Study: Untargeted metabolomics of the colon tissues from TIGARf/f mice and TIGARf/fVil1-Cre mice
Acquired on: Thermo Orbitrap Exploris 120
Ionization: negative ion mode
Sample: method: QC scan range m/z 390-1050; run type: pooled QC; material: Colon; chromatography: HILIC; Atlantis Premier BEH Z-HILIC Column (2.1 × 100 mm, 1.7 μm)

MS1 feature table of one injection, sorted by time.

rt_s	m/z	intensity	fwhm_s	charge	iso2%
303	772.9600	1.3e4	2	-	-
303	684.9925	1.3e4	15	-	-
303	394.0187	1.3e4	2	-	-
303	476.0226	1.3e4	2	-	-
303	833.9499	1.3e4	3	-	-
303	581.9498	1.3e4	2	-	-
303	478.9451	1.2e4	2	-	-
303	663.9515	1.2e4	6	-	-
303	915.9381	1.2e4	24	-	-
303	986.0112	1.2e4	34	-	-
303	843.9744	1.2e4	2	-	-
303	520.9908	1.2e4	3	-	-
303	804.0431	1.1e4	2	-	-
303	414.9677	1.1e4	4	-	-
304	482.0396	2.7e4	3	-	-
304	578.9740	2.4e4	4	-	-
304	722.0407	2.1e4	3	-	-
304	666.9959	1.9e4	3	-	-
304	602.9896	1.3e4	16	-	-
304	925.9785	1.1e4	2	-	-
304	967.9654	1.1e4	2	-	-
305	822.1339	1.2e4	3	-	-
305	410.5628	3.1e4	4	2	-
305	784.9381	1.4e4	37	-	-
306	748.9573	4.3e4	38	-	-
306	672.2361	1.7e4	4	-	-
306	726.9657	1.3e4	37	-	-
306	606.9979	1.2e4	41	-	-
306	468.9626	1.2e4	37	-	-
306	591.9713	1.1e4	38	-	-
306	836.8978	1.1e4	11	-	-
306	666.9535	3.4e4	38	-	-
306	934.9558	1.6e4	38	-	-
306	806.9188	1.5e4	15	-	-
306	765.9354	1.2e4	38	-	-
307	465.9864	4.2e4	39	-	-
307	709.0208	2.2e4	14	-	-
307	833.9307	1.4e4	13	-	-
307	673.0243	1.3e4	38	-	-
307	874.9420	1.1e4	36	-	-
307	797.9432	1.1e4	9	-	-
307	392.9750	5.2e4	60	-	-
307	815.9874	1.8e4	39	1	-
307	793.9174	1.2e4	11	-	-
308	1000.9817	3.0e4	39	-	-
308	486.9733	2.7e4	39	-	-
308	994.9658	1.9e4	38	-	-
308	568.9770	3.8e4	38	-	-
308	547.9897	2.9e4	39	-	-
308	899.9625	1.6e4	38	-	-
308	696.9335	1.4e4	15	-	-
309	735.9569	3.3e4	39	-	-
309	817.9597	2.5e4	39	-	-
309	890.9721	1.1e4	13	-	-
309	416.9357	1.1e4	38	-	-
310	830.9611	3.4e4	38	-	-
310	669.9247	1.5e4	37	-	-
310	447.0344	1.1e4	38	-	-
310	569.9805	3.2e4	39	-	-
310	405.9739	1.6e4	59	-	-
310	750.9564	1.5e4	39	-	-
310	936.9219	1.1e4	11	-	-
312	596.0500	4.5e4	4	1	-
312	678.0530	4.2e4	4	1	-
312	435.0176	3.1e4	4	-	-
312	532.0438	2.4e4	3	-	-
312	450.0405	2.3e4	4	-	-
312	866.0201	2.2e4	4	-	-
312	681.0269	2.1e4	5	-	-
312	614.0473	2.1e4	3	-	-
312	696.0515	1.7e4	4	-	-
312	694.0260	1.5e4	4	-	-
312	948.0229	1.4e4	4	-	-
312	612.0216	1.3e4	4	-	-
312	778.0534	1.3e4	3	-	-
312	881.9946	1.1e4	4	-	-
312	428.0586	1.1e4	3	-	-
312	760.0559	3.1e4	5	-	-
312	413.0356	2.9e4	4	-	-
312	517.0211	2.6e4	5	-	-
312	599.0246	2.5e4	5	-	-
312	784.0172	1.8e4	4	-	-
312	763.0277	1.4e4	6	-	-
312	808.9685	1.3e4	13	-	-
312	407.9985	1.2e4	4	-	-
312	776.0294	1.2e4	4	-	-
312	621.0013	1.2e4	38	-	-
312	842.0572	1.2e4	7	-	-
312	530.0202	1.1e4	4	-	-
312	490.0020	1.1e4	4	-	-
313	460.9791	3.4e4	4	-	-
313	624.9891	2.9e4	3	-	-
313	686.0995	2.5e4	3	-	-
313	768.1026	1.4e4	3	-	-
313	870.9962	1.2e4	3	-	-
313	640.9618	1.2e4	3	-	-
313	782.9724	1.2e4	5	-	-
313	804.9659	1.1e4	3	-	-
313	558.9571	1.1e4	2	-	-
313	600.9443	1.1e4	2	-	-
314	542.9833	3.2e4	4	-	-
314	706.9920	2.3e4	3	-	-
314	788.9918	2.0e4	3	-	-
314	545.9579	1.8e4	3	-	-
314	700.9706	1.7e4	4	-	-
314	463.9538	1.7e4	3	-	-
314	627.9642	1.3e4	3	-	-
314	618.9681	1.2e4	6	-	-
315	422.0609	1.5e4	2	-	-
317	788.0684	5.0e4	3	1	-
317	808.0444	4.1e4	3	1	-
317	888.0831	4.1e4	3	-	-
317	748.0237	3.8e4	3	-	-
317	870.0717	3.7e4	3	-	-
317	890.0486	3.4e4	3	1	32
317	952.0739	3.3e4	2	-	-
317	830.0264	3.2e4	2	-	-
317	729.0167	3.2e4	3	-	-
317	970.0861	2.5e4	2	-	-
317	972.0486	1.7e4	2	-	-
317	804.0402	1.6e4	2	1	-
317	578.0100	1.5e4	3	-	-
317	701.9952	1.3e4	4	-	-
317	968.0463	1.2e4	2	-	-
317	744.1049	4.7e4	3	1	-
317	726.0413	4.3e4	3	-	-
317	720.0595	3.3e4	4	-	-
317	811.0183	2.8e4	2	-	-
317	930.0184	2.7e4	4	-	-
317	619.9942	2.1e4	4	-	-
317	725.0942	2.0e4	3	-	-
317	893.0165	1.6e4	4	-	-
317	832.0603	1.4e4	3	-	-
317	660.0097	1.4e4	2	1	-
317	886.0455	1.3e4	2	-	-
317	906.0187	1.3e4	3	-	-
317	824.0137	1.2e4	3	-	-
317	829.0816	1.2e4	2	-	-
317	783.9960	1.1e4	5	-	-
318	417.0109	5.7e4	5	-	-
318	848.0125	4.6e4	3	-	-
318	768.9838	4.4e4	5	-	-
318	742.0486	3.8e4	2	-	-
318	686.9823	3.7e4	5	1	-
318	850.9834	3.6e4	2	1	-
318	957.0279	3.0e4	4	-	-
318	759.9921	2.9e4	2	-	-
318	736.0312	2.6e4	5	-	-
318	771.9556	2.2e4	5	-	-
318	866.9577	2.2e4	6	-	-
318	702.9565	2.1e4	5	-	-
318	915.0912	2.1e4	2	-	-
318	661.0498	2.0e4	5	-	-
318	618.0356	1.8e4	5	-	-
318	871.9773	1.7e4	4	-	-
318	932.9865	1.6e4	5	-	-
318	953.9831	1.4e4	5	-	-
318	853.9567	1.4e4	9	-	-
318	552.0056	1.4e4	4	-	-
318	539.0003	1.4e4	19	-	-
318	875.1001	1.1e4	2	-	-
318	769.0599	5.3e4	4	1	-
318	938.0957	5.3e4	3	-	-
318	772.0317	4.7e4	4	1	-
318	875.0250	4.6e4	4	1	-
318	490.0226	4.2e4	5	-	-
318	536.0318	4.0e4	5	-	-
318	795.9965	3.8e4	3	1	-
318	654.0292	3.6e4	5	-	-
318	602.0060	3.4e4	5	-	-
318	877.9954	3.3e4	4	-	-
318	808.9958	3.2e4	4	1	-
318	731.0715	3.1e4	2	-	-
318	583.9890	2.8e4	5	-	-
318	745.0202	2.8e4	5	1	-
318	665.9907	2.8e4	5	-	-
318	788.0054	2.6e4	3	-	-
318	802.0192	2.5e4	3	-	-
318	596.9910	2.4e4	5	-	-
318	835.0538	2.4e4	3	-	-
318	775.0032	2.4e4	3	-	-
318	838.0259	2.2e4	3	-	-
318	811.9691	2.1e4	3	-	-
318	916.1126	2.1e4	2	-	-
318	798.9694	1.8e4	3	-	-
318	501.9831	1.8e4	4	-	-
318	869.0066	1.7e4	3	-	-
318	880.9673	1.7e4	4	-	-
318	973.0014	1.7e4	3	-	-
318	838.9785	1.5e4	4	-	-
318	789.9724	1.5e4	4	-	-
318	878.0744	1.3e4	2	-	-
318	989.9836	1.3e4	3	-	-
318	1039.0360	1.2e4	4	-	-
318	514.9864	1.1e4	4	-	-
318	474.9697	1.1e4	3	-	-
319	902.0366	5.7e4	3	1	30
319	911.0319	5.7e4	3	1	-
319	1022.1530	5.4e4	2	-	-
319	735.9910	4.8e4	2	-	-
319	693.0007	4.1e4	3	-	-
319	836.0095	4.1e4	3	-	-
319	648.0415	4.1e4	3	-	-
319	905.0108	4.0e4	3	-	-
319	599.0375	3.9e4	3	-	-
319	984.0386	3.6e4	3	-	-
319	711.0198	3.5e4	3	-	-
319	624.0009	3.5e4	3	-	-
319	703.0318	3.5e4	3	-	-
319	1027.0267	3.4e4	2	-	-
319	681.0398	3.3e4	3	-	-
319	438.0043	3.3e4	3	-	-
319	539.0259	3.3e4	3	-	-
319	517.0339	3.3e4	3	-	-
319	929.0466	3.2e4	3	-	-
319	815.0171	3.2e4	3	-	-
319	457.0211	3.2e4	3	-	-
319	435.0306	3.0e4	3	-	-
319	708.0506	3.0e4	2	-	-
319	812.0454	3.0e4	3	-	-
319	944.0666	3.0e4	2	-	-
319	908.0591	2.7e4	2	-	-
319	804.9953	2.6e4	3	-	-
319	839.0585	2.6e4	2	-	-
319	733.0172	2.5e4	3	-	-
319	790.0527	2.4e4	3	-	-
319	666.9880	2.3e4	2	-	-
319	920.9813	2.3e4	3	-	-
319	708.9750	2.2e4	3	-	-
319	987.0116	2.2e4	3	-	-
319	611.0023	2.1e4	3	-	-
319	918.0092	2.1e4	3	-	-
319	881.0451	2.1e4	3	-	-
319	471.0210	2.1e4	2	-	-
319	896.0188	2.0e4	2	1	-
319	519.0750	2.0e4	3	-	-
319	399.0365	2.0e4	3	-	-
319	418.9995	1.9e4	3	-	-
319	613.9791	1.8e4	3	-	-
319	644.9942	1.7e4	2	-	-
319	662.0457	1.7e4	2	-	-
319	978.0252	1.6e4	3	-	-
319	993.0391	1.5e4	3	-	-
319	968.9884	1.3e4	2	-	-
319	762.3054	1.2e4	7	-	-
319	586.9616	1.1e4	3	-	-
319	941.9707	1.1e4	2	-	-
319	497.0929	1.1e4	2	-	-
319	737.0735	4.0e4	2	-	-
319	486.0367	3.8e4	2	-	-
319	825.0275	3.1e4	2	-	-
319	925.0486	3.0e4	2	-	-
319	546.0573	3.0e4	2	-	-
319	628.0606	2.7e4	2	-	-
319	763.0430	2.7e4	4	-	-
319	568.0386	2.7e4	2	-	-
319	822.0517	2.7e4	4	-	-
319	634.0099	2.5e4	3	-	-
319	432.5758	2.4e4	4	2	-
319	713.0341	2.1e4	2	-	-
319	819.0766	2.1e4	2	-	-
319	823.0094	2.0e4	4	-	-
319	1000.0110	1.9e4	3	-	-
319	631.0345	1.9e4	3	-	-
319	653.0147	1.9e4	2	-	-
319	996.0085	1.9e4	2	-	-
319	542.0003	1.8e4	3	-	-
319	520.0029	1.7e4	4	-	-
319	726.9936	1.7e4	3	-	-
319	650.0402	1.6e4	2	-	-
319	1002.9836	1.5e4	3	-	-
319	777.9749	1.4e4	3	-	-
319	980.9912	1.3e4	3	-	-
319	901.0026	1.2e4	2	-	-
319	732.0438	1.2e4	2	-	-
320	621.0287	4.3e4	3	-	-
320	572.0260	3.9e4	5	-	-
320	459.0257	3.5e4	3	-	-
320	706.0051	3.0e4	3	-	-
320	408.0200	2.9e4	4	-	-
320	785.0329	2.4e4	4	-	-
320	890.9977	2.4e4	4	-	-
320	541.0290	2.2e4	3	-	-
320	959.9987	2.0e4	4	-	-
320	454.0289	1.8e4	5	-	-
320	623.0324	1.7e4	3	-	-
320	790.9772	1.6e4	3	-	-
320	792.0665	1.6e4	2	-	-
320	794.0269	1.6e4	3	-	-
320	811.0043	1.4e4	2	-	-
320	975.9708	1.3e4	4	-	-
320	601.0500	1.3e4	3	-	-
320	747.9870	1.2e4	3	-	-
320	599.9638	1.1e4	5	-	-
320	866.1593	1.1e4	2	-	-
320	403.5548	3.9e4	4	2	-
320	676.0194	3.9e4	6	-	-
320	594.0178	3.4e4	5	-	-
320	699.9828	3.4e4	5	-	-
320	430.0078	3.0e4	4	-	-
320	808.1184	2.8e4	3	-	-
320	784.9586	2.5e4	5	-	-
320	678.9929	2.4e4	5	-	-
320	512.0135	2.3e4	5	-	-
320	760.9944	1.9e4	4	-	-
320	579.0465	1.9e4	5	-	-
320	830.0993	1.7e4	3	-	-
320	852.0802	1.3e4	3	-	-
320	787.9319	1.2e4	4	-	-
320	775.9636	1.2e4	11	-	-
321	781.9850	4.0e4	6	-	-
321	863.9842	2.7e4	4	-	-
321	427.0323	2.1e4	2	-	-
321	673.0418	2.1e4	3	-	-
321	945.9878	1.9e4	7	-	-
321	758.0188	1.8e4	6	-	-
321	755.0423	1.7e4	3	-	-
321	797.9534	1.4e4	5	-	-
321	948.9595	1.3e4	3	-	-
321	689.9540	1.3e4	5	-	-
321	923.9986	1.2e4	2	-	-
321	691.9926	1.2e4	2	-	-
321	857.9662	1.1e4	7	-	-
321	806.0071	1.1e4	2	-	-
321	773.9927	1.1e4	2	-	-
321	939.9675	1.4e4	5	-	-
321	958.9765	1.3e4	6	-	-
321	879.9554	1.3e4	4	-	-
322	587.9890	1.7e4	8	-	-
322	415.9918	1.7e4	4	-	-
322	542.9594	1.4e4	10	-	-
322	577.0228	1.3e4	5	-	-
322	413.0163	1.3e4	5	-	-
322	659.0299	1.1e4	5	-	-
322	741.0330	1.1e4	3	-	-
323	669.9919	5.5e4	9	1	-
323	402.9966	3.7e4	10	-	-
323	685.9664	2.9e4	8	-	-
323	580.0007	2.7e4	6	-	-
323	662.0045	2.6e4	6	-	-
323	640.0139	2.2e4	7	-	-
323	476.0072	2.2e4	7	-	-
323	664.9806	2.1e4	9	-	-
323	745.9799	1.9e4	8	-	-
323	539.9831	1.9e4	6	-	-
323	582.9769	1.7e4	8	-	-
323	497.9967	1.6e4	6	-	-
323	457.9795	1.5e4	7	-	-
323	764.9917	1.5e4	5	-	-
323	746.9821	1.5e4	7	-	-
323	744.0082	1.5e4	6	-	-
323	495.0194	1.4e4	4	-	-
323	645.9494	1.3e4	7	-	-
323	724.9921	1.3e4	11	-	-
323	846.9937	1.3e4	5	-	-
323	604.0195	1.2e4	10	-	-
323	925.9587	1.1e4	9	-	-
323	485.0001	4.4e4	11	1	-
323	833.9987	4.0e4	10	1	-
323	767.9702	3.6e4	7	-	-
323	849.9740	2.7e4	7	-	-
323	727.9490	2.2e4	7	-	-
323	624.9628	1.8e4	10	-	-
323	931.9770	1.7e4	7	-	-
323	722.0167	1.6e4	7	1	-
323	621.9858	1.6e4	7	-	-
323	791.9892	1.3e4	9	-	-
323	1013.9801	1.2e4	7	-	-
323	843.9555	1.2e4	6	-	-
323	709.9846	1.1e4	7	1	-
323	761.9555	1.1e4	5	-	-
324	569.9801	3.1e4	23	-	-
324	770.9499	2.8e4	20	-	-
324	916.0019	2.5e4	9	-	-
324	728.0335	2.4e4	9	-	-
324	558.0104	1.9e4	7	-	-
324	530.9985	1.7e4	3	-	-
324	827.9816	1.7e4	8	1	-
324	934.9520	1.6e4	11	-	-
324	522.0158	1.6e4	7	-	-
324	909.9852	1.4e4	7	-	-
324	560.9871	1.4e4	11	-	-
324	613.0005	1.3e4	3	-	-
324	998.0043	1.3e4	9	-	-
324	394.0039	1.2e4	7	-	-
324	743.9257	1.1e4	9	-	-
324	807.9620	1.1e4	9	-	-
324	852.9505	2.2e4	11	-	-
324	642.9905	2.1e4	13	-	-
324	667.9567	1.2e4	21	-	-
325	809.9542	1.5e4	8	-	-
325	572.9536	1.1e4	12	-	-
325	654.9565	1.4e4	22	-	-
325	828.9054	1.2e4	10	-	-
325	806.9186	1.2e4	21	-	-
325	627.9384	1.2e4	23	-	-
325	855.9255	1.2e4	11	-	-
325	746.9021	1.2e4	11	-	-
326	731.0104	2.1e4	21	-	-
326	487.9766	1.5e4	23	-	-
